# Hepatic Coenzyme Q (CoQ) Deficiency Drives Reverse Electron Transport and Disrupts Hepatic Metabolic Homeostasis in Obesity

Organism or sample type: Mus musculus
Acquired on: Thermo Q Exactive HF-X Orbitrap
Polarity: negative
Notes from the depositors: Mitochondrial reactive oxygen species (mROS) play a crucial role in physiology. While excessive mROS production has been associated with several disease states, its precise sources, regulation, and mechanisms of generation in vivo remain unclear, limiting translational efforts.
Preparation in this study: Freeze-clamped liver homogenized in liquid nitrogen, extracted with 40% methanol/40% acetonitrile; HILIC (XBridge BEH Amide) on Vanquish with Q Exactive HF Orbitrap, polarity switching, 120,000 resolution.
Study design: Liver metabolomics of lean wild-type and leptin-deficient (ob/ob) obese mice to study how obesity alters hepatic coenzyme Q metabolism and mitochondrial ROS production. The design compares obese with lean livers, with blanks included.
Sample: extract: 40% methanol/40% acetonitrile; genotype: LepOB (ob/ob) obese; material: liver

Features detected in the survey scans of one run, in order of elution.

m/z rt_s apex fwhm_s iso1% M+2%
216.945 469 1.7e4 18 - -
221.067 469 1.4e4 41 - -
116.997 471 3.6e4 11 - -
141.048 471 2.9e4 43 - -
363.098 471 1.9e4 12 - -
221.005 474 1.2e5 12 - -
216.916 474 9.2e4 12 - -
260.997 474 3.1e4 12 - -
303.851 474 2.7e4 11 - -
305.849 474 2.5e4 12 - -
303.008 474 2.3e4 11 - -
244.966 474 2.1e4 12 - -
326.969 474 1.8e4 11 - -
378.994 474 1.2e4 10 - -
320.092 475 9.2e4 8 14 -
359.120 475 6.4e4 5 - -
261.059 475 5.6e4 8 - -
199.023 475 3.8e4 12 - -
214.988 475 3.6e4 12 - -
294.976 475 3.4e4 14 - -
218.913 475 3.3e4 12 - -
296.991 475 2.1e4 12 - -
125.025 475 2.0e4 7 - -
201.038 475 1.7e4 7 - -
343.062 475 1.4e4 7 - -
242.052 475 1.3e4 5 - -
343.000 475 1.3e4 10 - -
342.074 475 1.2e4 7 - -
168.028 476 4.5e4 9 - -
215.033 476 3.5e4 7 - -
113.036 476 3.5e4 15 - -
250.031 476 3.1e4 9 - -
236.879 476 2.7e4 61 - -
153.028 476 2.4e4 14 - -
213.050 476 2.3e4 12 - -
256.092 476 1.7e4 11 - -
217.030 476 1.5e4 7 - -
228.049 476 1.4e4 8 - -
235.031 476 1.4e4 17 - -
102.064 476 1.3e4 95 - -
311.110 476 1.2e4 7 - -
174.089 478 1.5e5 10 5 -
131.083 478 1.3e5 10 - -
114.020 478 1.9e4 18 - -
196.071 478 1.6e4 8 - -
102.056 478 1.5e4 9 - -
131.035 480 1.4e5 11 - -
401.130 480 3.0e4 22 - -
176.984 482 8.6e4 61 - -
267.072 482 3.3e4 11 - -
229.953 482 1.6e4 10 - -
103.040 483 6.4e4 17 - -
169.012 483 2.2e4 10 - -
286.917 483 1.6e4 25 - -
400.868 483 1.3e4 15 - -
158.911 485 9.1e4 24 - -
103.004 485 7.3e4 30 - -
310.935 485 6.9e4 26 - -
434.949 485 2.0e4 63 - -
134.973 485 1.9e4 50 - -
188.940 488 9.7e4 45 - -
174.041 488 4.4e4 11 - -
294.904 488 3.7e4 44 - -
114.936 488 1.5e4 33 - -
192.879 488 1.2e4 30 - -
214.833 488 1.2e4 33 - -
121.030 489 1.4e5 29 - -
270.943 489 1.4e5 26 - -
324.094 489 1.3e5 8 10 -
162.960 489 1.2e5 47 - -
228.932 489 9.5e4 44 - -
286.974 489 9.3e4 28 - -
784.152 489 8.7e4 7 29 -
280.957 489 6.6e4 45 - -
352.946 489 6.4e4 44 - -
391.571 489 5.3e4 7 - -
346.929 489 4.9e4 29 - -
144.976 489 4.2e4 17 - -
368.977 489 4.1e4 19 - -
376.907 489 4.0e4 21 - -
304.918 489 3.8e4 28 - -
198.954 489 3.7e4 48 - -
264.926 489 3.5e4 24 - -
386.921 489 3.5e4 23 - -
138.020 489 3.4e4 19 - -
428.932 489 3.0e4 29 - -
452.893 489 2.7e4 17 - -
392.938 489 2.7e4 31 - -
116.035 489 2.7e4 8 - -
370.890 489 2.6e4 22 - -
334.896 489 2.5e4 24 - -
468.924 489 2.4e4 21 - -
458.910 489 2.0e4 17 - -
182.010 489 1.9e4 15 - -
220.945 489 1.9e4 63 - -
416.899 489 1.7e4 22 - -
212.835 489 1.6e4 28 - -
206.950 489 1.6e4 30 - -
474.941 489 1.5e4 24 - -
410.882 489 1.5e4 22 - -
244.906 489 1.5e4 38 - -
182.922 489 1.4e4 15 - -
132.067 489 1.3e4 6 - -
380.904 489 1.2e4 17 - -
328.879 490 1.2e4 24 - -
134.047 492 6.7e4 8 - -
156.030 492 2.0e4 8 - -
99.926 493 8.2e4 19 - -
417.571 493 6.7e4 7 27 -
307.115 493 5.0e4 8 - -
276.875 493 2.6e4 29 - -
274.879 493 2.5e4 13 - -
352.856 493 2.0e4 28 - -
343.125 494 5.8e4 6 - -
140.987 494 2.7e4 10 - -
395.988 494 1.9e4 7 - -
244.014 496 1.5e5 7 - -
228.049 496 1.3e5 7 - -
315.081 496 1.1e5 6 - -
337.063 496 1.0e5 6 - -
359.045 496 8.4e4 6 - -
290.024 496 7.6e4 7 - -
326.017 496 5.8e4 7 - -
147.043 496 4.1e4 6 - -
332.034 496 3.9e4 7 - -
355.996 496 3.5e4 8 - -
273.992 496 3.5e4 7 - -
284.007 496 3.2e4 7 - -
366.010 496 3.0e4 7 - -
313.985 496 2.6e4 7 - -
273.891 496 2.2e4 8 - -
389.971 496 1.9e4 7 - -
372.027 496 1.9e4 7 - -
431.982 496 1.8e4 7 - -
202.004 496 1.7e4 7 - -
349.979 496 1.6e4 7 - -
255.881 496 1.6e4 15 - -
140.956 496 1.5e4 86 - -
379.957 496 1.4e4 6 - -
448.013 496 1.3e4 7 - -
208.021 496 1.2e4 6 - -
100.969 497 4.4e4 34 - -
146.014 497 3.6e4 7 - -
408.020 497 3.2e4 7 - -
182.922 497 1.8e4 31 - -
145.949 497 1.5e4 6 - -
513.985 497 1.2e4 6 - -
664.118 499 1.4e5 6 - -
225.062 499 7.0e4 7 - -
288.120 499 6.1e4 6 - -
404.105 499 2.2e4 8 - -
335.075 501 3.5e4 7 - -
341.109 503 3.4e4 11 - -
140.986 503 3.3e4 20 - -
134.895 503 1.7e4 35 - -
215.937 504 3.7e4 10 - -
71.014 504 3.7e4 17 - -
401.130 504 3.0e4 11 - -
230.913 504 2.7e4 8 - -
236.999 504 2.4e4 8 - -
140.925 504 2.2e4 12 - -
141.109 504 2.1e4 14 - -
154.997 504 1.7e4 11 - -
72.993 504 1.4e4 18 - -
232.911 504 1.3e4 10 - -
404.971 508 4.3e4 40 - -
263.013 508 4.1e4 36 - -
196.902 508 3.4e4 32 - -
300.010 508 2.6e4 40 - -
410.988 508 2.4e4 33 - -
254.991 508 1.7e4 5 - -
198.897 508 1.4e4 31 - -
256.996 510 1.3e5 73 - -
141.048 510 3.4e4 29 - -
144.976 510 2.9e4 33 - -
463.013 510 2.1e4 43 - -
510.935 510 2.1e4 34 - -
334.896 510 1.6e4 31 - -
333.060 510 1.6e4 6 - -
387.026 510 1.5e4 42 - -
526.966 510 1.4e4 34 - -
456.996 510 1.4e4 37 - -
160.062 513 1.2e5 7 - -
351.057 513 3.8e4 6 - -
362.960 514 5.2e4 40 - -
305.023 514 4.7e4 40 - -
304.061 514 4.3e4 39 - -
421.002 514 3.8e4 40 - -
374.993 514 3.6e4 48 - -
486.974 514 2.8e4 38 - -
355.089 514 2.0e4 8 - -
312.002 514 1.5e4 10 - -
141.078 514 1.5e4 50 - -
450.980 514 1.4e4 31 - -
248.969 514 1.2e4 8 - -
276.008 514 1.2e4 10 - -
88.041 515 7.6e4 12 - -
247.971 515 5.7e4 12 - -
236.015 515 4.6e4 10 - -
154.012 515 3.9e4 10 - -
